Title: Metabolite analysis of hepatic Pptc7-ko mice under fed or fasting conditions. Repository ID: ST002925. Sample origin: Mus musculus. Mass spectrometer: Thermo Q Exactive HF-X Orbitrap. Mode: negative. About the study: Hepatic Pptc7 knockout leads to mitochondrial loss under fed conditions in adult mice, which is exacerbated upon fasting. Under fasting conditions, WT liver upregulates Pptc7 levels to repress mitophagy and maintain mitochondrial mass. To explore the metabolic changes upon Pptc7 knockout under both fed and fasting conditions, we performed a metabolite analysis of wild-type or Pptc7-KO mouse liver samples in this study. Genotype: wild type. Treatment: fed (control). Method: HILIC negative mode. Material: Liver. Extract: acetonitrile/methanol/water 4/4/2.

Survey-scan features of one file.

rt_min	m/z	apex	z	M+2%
9.01	79.9563	2.1e6	-	-
9.01	111.9461	9.4e5	-	-
9.01	148.9056	7.1e5	-	-
9.01	158.9382	6.1e5	-	-
9.01	166.0171	5.7e5	-	-
9.01	174.9916	5.7e5	-	-
9.02	99.0077	1.2e6	-	-
9.02	116.0342	7.2e5	-	-
9.03	141.0467	8.6e5	-	-
9.04	101.0233	1.1e6	-	-
9.05	116.0343	9.0e5	-	-
9.06	103.0390	1.2e6	-	-
9.06	220.9954	9.2e5	-	-
9.06	141.0477	7.8e5	-	-
9.07	140.9859	8.3e5	-	-
9.09	141.1234	1.0e6	-	-
9.09	141.1264	5.1e5	-	-
9.10	140.9074	1.6e6	-	-
9.12	85.0033	1.1e6	-	-
9.13	112.9846	2.0e6	1	-
9.13	99.0077	9.1e5	-	-
9.13	146.0813	8.3e5	-	-
9.14	140.9842	6.2e5	-	-
9.16	84.9501	1.4e6	-	-
9.17	116.0343	9.8e5	-	-
9.19	108.9954	2.9e6	1	6
9.19	141.1232	1.0e6	-	-
9.19	99.0077	9.2e5	-	-
9.20	140.9074	1.6e6	-	-
9.20	125.0233	7.8e5	-	-
9.20	289.0597	7.0e5	-	-
9.20	241.8074	6.0e5	-	-
9.20	214.8277	5.9e5	-	-
9.22	85.0033	9.7e5	-	-
9.23	75.0077	3.5e6	1	-
9.23	255.0718	2.1e6	1	-
9.23	198.0741	1.4e6	-	-
9.23	274.0607	1.3e6	1	-
9.23	269.0876	1.1e6	-	-
9.23	99.0076	8.5e5	-	-
9.23	219.9770	6.1e5	-	-
9.23	166.0172	5.8e5	-	-
9.24	216.0356	4.1e6	-	-
9.24	176.0920	3.8e6	1	-
9.24	84.9501	1.5e6	-	-
9.24	258.0830	9.0e5	-	-
9.24	217.0824	7.2e5	-	-
9.24	141.1265	5.3e5	-	-
9.24	260.1864	4.9e5	-	-
9.24	149.0446	2.4e6	1	-
9.24	367.1048	1.8e6	1	-
9.24	97.0284	5.5e5	-	-
9.24	98.0237	5.4e5	-	-
9.24	360.0710	5.1e5	-	-
9.25	102.0186	1.0e6	-	-
9.26	165.0331	1.3e6	-	-
9.26	321.0799	8.3e5	1	-
9.26	225.0610	6.1e5	-	-
9.28	152.9949	2.4e6	-	-
9.28	87.0077	2.2e6	-	-
9.28	95.0128	1.7e6	-	-
9.28	85.0284	4.7e6	-	-
9.28	162.0480	1.1e6	1	-
9.28	99.0077	1.0e6	-	-
9.29	125.0234	1.4e6	-	-
9.29	244.0556	1.1e6	-	-
9.29	222.0613	9.4e5	1	-
9.29	141.0040	8.8e5	-	-
9.30	308.0985	3.1e6	1	-
9.30	84.9501	1.3e6	-	-
9.30	88.9689	5.4e5	-	-
9.30	88.0030	5.0e5	-	-
9.31	73.0284	9.6e5	-	-
9.31	359.1192	5.4e5	-	-
9.32	108.9955	2.3e6	-	-
9.32	99.0077	9.8e5	-	-
9.32	83.0128	9.1e5	-	-
9.32	289.0597	4.9e5	-	-
9.33	87.0077	2.1e6	-	-
9.33	129.0183	1.1e6	-	-
9.33	359.0145	1.0e6	-	-
9.33	222.1342	8.1e5	-	-
9.34	217.0822	5.6e5	-	-
9.35	131.0340	3.1e6	1	-
9.36	221.0661	3.9e6	1	-
9.36	103.0390	1.1e6	-	-
9.38	146.0449	2.8e6	1	-
9.39	102.0186	7.4e5	-	-
9.39	493.1426	5.1e5	1	-
9.40	360.1298	3.6e6	1	3
9.40	308.0984	1.9e6	1	-
9.40	262.0693	1.4e6	1	-
9.40	152.9949	1.2e6	-	-
9.40	99.0077	1.0e6	-	-
9.40	129.0376	9.7e5	-	-
9.40	338.0559	7.0e5	1	-
9.40	252.1448	5.4e5	-	-
9.40	515.0727	5.3e5	-	-
9.41	140.9075	1.6e6	-	-
9.41	337.0439	8.2e5	-	-
9.42	120.0373	1.3e6	-	-
9.42	141.0472	5.4e5	-	-
9.43	84.9501	1.5e6	-	-
9.47	99.0076	1.1e6	-	-
9.47	105.0183	7.3e5	-	-
9.47	269.0752	6.4e5	-	-
9.47	141.0456	6.3e5	-	-
9.47	145.0608	5.2e5	-	-
9.47	111.0189	6.3e5	-	-
9.47	226.0119	6.1e5	-	-
9.47	239.0957	5.6e5	1	-
9.47	155.8733	5.2e5	-	-
9.49	128.0706	5.8e5	-	-
9.50	114.9352	1.6e6	-	-
9.50	103.0390	1.0e6	-	-
9.50	141.0479	5.7e5	-	-
9.51	208.9852	3.5e6	-	-
9.51	210.9823	1.1e6	-	-
9.51	295.1397	5.7e5	-	-
9.53	119.9459	6.7e5	-	-
9.54	116.9334	9.6e5	-	-
9.55	391.9080	1.1e6	-	-
9.55	145.0133	1.0e6	1	-
9.56	114.9352	2.3e6	-	-
9.56	111.0077	1.0e6	-	-
9.58	116.9334	1.0e6	-	-
9.59	85.0033	6.3e5	-	-
9.60	114.9352	2.2e6	-	-
9.60	99.0077	1.4e6	-	-
9.61	143.9904	2.0e6	-	-
9.61	140.9076	1.5e6	1	-
9.61	112.9866	1.3e6	-	-
9.61	295.1395	7.1e5	-	-
9.61	146.8497	6.6e5	-	-
9.61	141.1264	5.7e5	-	-
9.61	141.0477	4.9e5	-	-
9.62	173.0559	1.2e6	1	-
9.65	196.0721	1.9e6	1	-
9.65	120.0373	9.9e5	-	-
9.65	141.1229	9.2e5	-	-
9.65	254.9607	6.7e5	-	-
9.67	408.0902	3.1e6	1	7
9.67	430.0721	5.1e5	-	-
9.68	140.9859	7.0e5	-	-
9.70	302.0880	5.6e5	1	-
9.70	114.0549	5.6e5	-	-
9.71	167.9309	1.0e6	-	-
9.72	348.0868	2.6e6	1	6
9.72	495.1190	1.2e6	1	-
9.72	120.0373	1.0e6	-	-
9.72	453.1117	7.5e5	1	7
9.72	148.9692	6.7e5	-	-
9.73	99.0077	1.6e6	-	-
9.73	141.1228	8.1e5	-	-
9.73	370.0687	6.1e5	-	-
9.73	227.9993	5.7e5	-	-
9.74	134.0462	7.1e5	-	-
9.75	228.9930	2.7e6	-	-
9.75	187.0969	5.0e5	-	-
9.76	173.0083	3.9e6	-	-
9.76	99.0077	1.8e6	1	-
9.76	112.9870	1.4e6	-	-
9.76	116.9334	1.1e6	-	-
9.76	552.6886	6.9e5	2	-
9.76	233.0298	5.3e5	-	-
9.77	290.9449	1.9e6	1	-
9.77	111.0077	1.2e6	1	-
9.77	196.0585	9.7e5	-	-
9.77	85.0033	6.9e5	-	-
9.78	129.0183	1.7e6	1	-
9.78	151.0173	1.7e6	-	-
9.78	88.0393	9.1e5	-	-
9.79	207.0505	1.5e6	-	-
9.79	253.0310	1.2e6	-	-
9.79	537.6653	7.7e5	2	-
9.79	221.7999	5.0e5	-	-
9.80	525.6645	1.8e6	2	-
9.80	84.9501	1.5e6	-	-
9.80	102.0186	6.3e5	-	-
9.80	223.7978	6.3e5	-	-
9.81	102.0550	2.3e6	1	-
9.81	214.8321	1.1e6	-	-
9.81	524.6567	1.1e6	2	-
9.82	513.6650	3.5e6	2	-
9.82	114.9353	3.4e6	1	45
9.82	501.6649	3.1e6	2	-
9.83	351.0566	2.3e6	-	-
9.83	71.0127	1.8e6	-	-
9.83	113.0234	1.7e6	-	-
9.83	253.0018	1.5e6	-	-
9.83	88.0393	9.2e5	-	-
9.83	512.6563	8.9e5	2	-
9.83	174.0163	7.6e5	-	-
9.83	88.0110	7.6e5	-	-
9.83	174.4568	6.9e5	-	-
9.83	274.9498	6.5e5	-	-
9.83	258.9857	6.0e5	-	-
9.83	234.9909	5.0e5	-	-
9.83	178.0312	5.0e5	-	-
9.84	500.6572	2.1e6	2	-
9.84	212.8342	9.0e5	-	-
9.84	175.5943	7.0e5	-	-
9.86	487.6490	5.3e5	2	-
9.88	174.8732	3.6e6	-	-
9.88	175.0672	2.8e6	-	-
9.88	174.9837	1.9e6	1	-
9.88	260.0021	1.1e6	1	-
9.88	257.0276	8.7e5	-	-
9.88	175.1475	6.0e5	-	-
9.88	116.0060	5.5e5	-	-
9.89	174.9030	8.7e5	-	-
9.89	486.6408	6.7e5	-	-
9.91	259.1296	1.5e6	1	-
9.91	492.6415	1.0e6	2	-
9.91	371.0827	6.5e5	1	-
9.92	292.8912	1.9e6	-	-
9.92	292.9456	1.5e6	-	-
9.92	370.8684	1.5e6	1	-
9.92	485.6336	1.1e6	2	-
9.92	311.9014	5.2e5	-	-
9.93	154.9465	3.2e6	-	-
9.93	305.0447	5.3e5	-	-
9.93	288.9087	5.0e5	-	-
9.93	430.8350	5.0e5	1	-
9.94	310.9018	2.7e6	-	-
9.94	233.9237	1.2e6	1	-
9.94	286.9117	1.1e6	-	-
9.94	267.1083	8.4e5	-	-
9.94	336.8984	7.6e5	-	-
9.94	194.8732	6.3e5	-	-
9.94	392.9074	5.1e5	-	-
9.95	167.9309	1.0e6	-	-
9.95	327.0459	6.0e5	-	-
9.95	141.1234	5.8e5	-	-
9.96	132.8669	1.7e6	-	-
9.96	116.0244	1.4e6	-	-
9.96	134.8641	1.1e6	-	-
9.96	177.0396	7.6e5	-	-
9.96	230.9964	7.6e5	-	-
9.97	195.9050	8.6e5	1	-
9.98	784.1501	3.8e6	1	8
9.98	134.8937	3.7e6	-	-
9.98	84.9501	2.0e6	-	-
9.98	391.5712	1.4e6	2	-
9.98	135.9700	9.0e5	-	-
9.98	161.9127	8.1e5	-	-
9.98	806.1323	7.4e5	1	-
9.99	158.9382	2.9e6	-	-
9.99	173.9567	2.2e6	1	-
9.99	272.8830	1.8e6	-	-
9.99	314.9299	1.5e6	-	-
9.99	586.0955	1.1e6	1	-
9.99	236.9527	1.1e6	1	-
9.99	91.0291	1.1e6	-	-
9.99	315.9268	8.9e5	-	-
9.99	234.9211	8.7e5	-	-
9.99	295.9199	5.4e5	-	-
9.99	216.9807	5.1e5	-	-
10.01	232.9787	3.9e6	-	-
10.01	208.9340	3.1e6	-	-
10.01	391.9080	2.4e6	-	-
10.01	210.9310	1.2e6	-	-
10.01	237.9499	8.0e5	-	-
10.01	144.0657	6.0e5	-	-
10.01	458.6104	5.5e5	2	-
10.02	174.9539	1.6e6	-	-
10.02	388.0618	1.1e6	-	-
10.03	208.9845	1.9e6	-	-
10.03	96.9751	8.8e5	-	-
10.04	241.0115	4.0e6	1	-
10.04	453.9271	1.1e6	-	-
10.04	159.0766	7.2e5	-	-
10.04	140.9072	6.7e5	-	-
10.04	378.0972	5.0e5	-	-
10.05	375.9497	2.4e6	1	14
10.05	491.0943	1.9e6	1	-
10.05	155.0453	7.3e5	-	-
10.07	193.0348	1.2e6	-	-
10.07	123.6701	7.6e5	-	-
10.08	297.9724	3.6e6	-	-
10.08	305.0811	1.7e6	-	-
10.08	181.0282	8.6e5	-	-
10.08	261.0283	5.8e5	-	-
10.09	165.0396	2.7e6	-	-
10.09	341.1086	1.1e6	-	-
10.09	401.9460	6.3e5	-	-
10.10	124.4176	1.4e6	-	-
10.10	286.9777	6.9e5	-	-
10.11	466.1233	2.5e6	1	-
10.11	404.1042	1.1e6	1	-
10.11	123.5952	7.6e5	-	-
10.11	248.7670	5.6e5	-	-
10.11	300.0722	5.1e5	-	-
10.12	749.0808	3.1e6	1	29
10.12	874.0953	2.7e6	1	40
10.12	81.9521	2.7e6	-	-
10.12	106.9799	1.4e6	-	-
10.12	281.9962	1.1e6	-	-
10.12	187.0025	1.0e6	-	-
10.12	223.9321	9.1e5	-	-
10.12	123.6680	8.6e5	-	-
10.12	80.9641	8.3e5	-	-
10.12	124.3447	8.0e5	-	-
10.12	521.0332	7.1e5	-	-
10.12	250.0190	6.8e5	-	-
10.12	124.6480	6.6e5	-	-
10.12	419.9566	6.0e5	-	-
10.12	320.0656	5.8e5	-	-
10.12	624.0658	3.8e6	1	23
10.12	330.1304	1.2e6	-	-
10.12	452.1378	1.0e6	-	-
10.12	999.1092	9.4e5	-	-
10.12	123.3711	7.8e5	-	-
10.12	433.1131	6.5e5	-	-
10.12	374.0363	6.4e5	-	-
10.12	123.3034	5.9e5	-	-
10.12	122.9961	5.8e5	-	-
10.12	123.5365	5.1e5	-	-
10.12	360.0867	5.0e5	-	-
10.13	150.0220	2.1e6	-	-
10.13	123.6698	7.3e5	-	-
10.13	123.3703	7.1e5	-	-
10.14	473.1013	2.3e6	-	-
10.15	124.0943	3.0e6	-	-
10.15	119.9750	1.2e6	-	-
10.15	661.1044	7.1e5	-	-
10.16	411.0746	2.4e6	-	-
10.16	340.0672	1.3e6	-	-
10.16	132.8669	5.0e5	-	-
10.17	131.0340	2.2e6	-	-
10.17	448.0119	2.0e6	-	-
10.17	114.0550	1.7e6	-	-
10.17	116.0706	1.7e6	-	-
10.17	433.0565	1.5e6	-	-
10.17	103.0026	1.4e6	-	-
10.17	187.0240	8.3e5	-	-
10.17	314.0993	6.4e5	-	-
10.17	308.0983	6.0e5	-	-
10.18	136.8906	2.6e6	-	-
10.18	158.9382	2.3e6	-	-
10.18	161.9127	1.6e6	-	-
10.18	133.0133	1.5e6	-	-
10.18	305.0447	1.5e6	1	-
10.18	635.1542	1.1e6	1	-
10.18	135.8938	8.1e5	-	-
10.18	264.0405	6.4e5	-	-
10.18	198.9911	5.9e5	-	-
10.18	230.1030	5.6e5	-	-
10.18	719.0769	5.6e5	-	-
10.18	137.9856	5.0e5	-	-
10.19	191.0190	1.7e6	-	-
10.19	125.8992	8.4e5	-	-
10.19	365.0181	5.6e5	-	-
10.20	594.0618	2.7e6	1	-
10.20	368.0630	1.9e6	1	-
10.20	573.1248	1.8e6	1	6
10.20	117.9277	9.3e5	-	-
10.20	135.9441	9.2e5	-	-
10.20	136.0064	5.8e5	-	-
10.21	194.9962	3.8e6	-	-
10.21	241.0114	2.1e6	1	-
10.21	285.7466	1.1e6	-	-
10.21	365.1349	9.7e5	1	-
10.21	229.0018	7.1e5	-	-
10.21	595.1093	6.6e5	1	-
10.21	248.9729	5.9e5	-	-
10.21	308.0421	5.1e5	-	-
10.21	460.0256	5.0e5	-	-
10.22	189.0397	6.4e5	-	-
10.22	142.9975	5.7e5	-	-
10.23	168.9804	4.5e6	1	3
10.23	538.0026	9.0e5	1	21
10.23	96.9591	8.4e5	-	-
10.23	459.5998	7.0e5	2	-
10.23	286.3690	6.7e5	-	-
10.23	371.0377	6.4e5	-	-
10.24	116.0244	1.4e6	1	-
10.24	337.0775	9.6e5	1	-
10.24	320.0732	7.1e5	-	-
10.24	378.1039	5.0e5	-	-
10.25	254.0151	3.1e6	1	-
10.25	91.0291	1.2e6	-	-
10.25	424.5791	9.5e5	2	-
10.26	208.9844	1.5e6	-	-
10.26	143.9905	6.9e5	-	-
10.27	142.9977	7.4e5	-	-
10.27	223.0195	5.1e5	-	-
10.27	154.8759	9.8e5	-	-
10.27	140.9076	9.5e5	-	-
10.27	155.1241	6.1e5	-	-
10.27	141.1229	6.0e5	-	-
10.27	146.8497	5.4e5	-	-
10.29	74.0237	1.2e6	-	-
10.29	140.9852	6.3e5	-	-
10.29	193.0347	2.5e6	1	-
10.29	128.0343	1.9e6	-	-
10.29	114.9352	1.9e6	-	-
10.29	203.0555	9.8e5	-	-
10.29	154.0171	7.6e5	-	-
10.29	356.0588	7.2e5	-	-
